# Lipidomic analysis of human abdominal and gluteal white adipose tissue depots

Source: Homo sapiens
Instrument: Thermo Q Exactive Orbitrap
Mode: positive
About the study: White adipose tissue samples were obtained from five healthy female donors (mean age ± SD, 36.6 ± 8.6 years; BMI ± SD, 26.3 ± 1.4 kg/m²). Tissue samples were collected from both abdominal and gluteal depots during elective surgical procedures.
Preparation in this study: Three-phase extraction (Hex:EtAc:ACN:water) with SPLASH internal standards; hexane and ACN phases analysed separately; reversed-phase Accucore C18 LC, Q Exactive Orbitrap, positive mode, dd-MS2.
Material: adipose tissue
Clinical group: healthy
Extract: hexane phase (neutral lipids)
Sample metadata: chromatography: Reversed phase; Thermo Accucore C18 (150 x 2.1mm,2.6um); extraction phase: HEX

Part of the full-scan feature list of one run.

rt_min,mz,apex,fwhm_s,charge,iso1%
12.26,436.343,1.1e6,384,-,-
12.26,337.274,4.7e5,16,-,-
12.26,564.500,3.5e5,13,-,-
12.26,684.580,1.5e5,48,-,-
12.26,535.401,7.2e4,102,-,-
12.26,315.253,6.9e4,88,-,-
12.31,631.470,1.5e6,11,1,39
12.31,313.274,6.9e5,16,1,16
12.31,659.505,5.4e5,11,-,-
12.31,575.504,4.9e5,13,1,42
12.31,683.485,3.4e5,11,-,-
12.31,654.546,2.9e5,11,-,-
12.31,574.541,1.7e5,13,-,-
12.31,629.556,8.0e4,35,-,-
12.31,862.786,7.2e4,21,-,-
12.31,598.445,7.1e4,29,-,-
12.31,372.067,6.9e4,118,-,-
12.31,682.364,6.9e4,118,-,-
12.31,265.180,6.4e4,161,-,-
12.35,600.521,7.0e5,32,-,-
12.35,605.477,4.8e5,24,1,39
12.35,358.201,2.5e5,386,-,-
12.35,524.541,2.0e5,11,-,-
12.35,621.450,1.4e5,21,-,-
12.35,281.174,7.1e4,198,-,-
12.35,385.235,6.4e4,88,-,-
12.35,371.327,5.5e4,64,-,-
12.40,934.809,2.8e5,13,1,58
12.40,939.764,2.3e5,11,1,65
12.40,671.487,2.1e5,11,-,-
12.40,319.285,8.0e4,161,-,-
12.40,494.831,6.0e4,16,-,-
12.44,550.557,3.2e5,11,-,-
12.48,545.509,3.4e5,11,-,-
12.48,662.573,2.1e5,16,-,-
12.48,577.482,1.6e5,11,-,-
12.48,908.793,1.5e5,11,-,-
12.48,667.530,1.4e5,16,-,-
12.48,601.475,1.1e5,16,-,-
12.48,396.907,7.6e4,61,-,-
